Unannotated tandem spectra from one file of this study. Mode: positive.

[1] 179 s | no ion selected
Masse 599.500 Int. 1000

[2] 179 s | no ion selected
Masse 184.100 Int. 1000

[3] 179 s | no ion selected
Masse 597.500 Int. 1000

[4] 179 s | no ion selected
Masse 577.500 Int. 1000

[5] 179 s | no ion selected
Masse 575.500 Int. 1000

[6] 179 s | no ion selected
Masse 184.100 Int. 1000

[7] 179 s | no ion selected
Masse 184.100 Int. 1000

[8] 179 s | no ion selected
Masse 551.500 Int. 1000

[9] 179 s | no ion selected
Masse 549.500 Int. 1000

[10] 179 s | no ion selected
Masse 184.100 Int. 1000

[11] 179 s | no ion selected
Masse 184.100 Int. 1000

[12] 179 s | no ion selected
Masse 184.100 Int. 1000

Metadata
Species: Mus musculus
Acquired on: Agilent 6460 QQQ
Sample: method: standard dilution 1 in 20; extract: no heat step; metabolite timing: added before incubation; treatment: MED1 low-complexity domain with 150 nM RNA; fraction: aqueous; material: liver metabolite extract with MED1 condensates
Title: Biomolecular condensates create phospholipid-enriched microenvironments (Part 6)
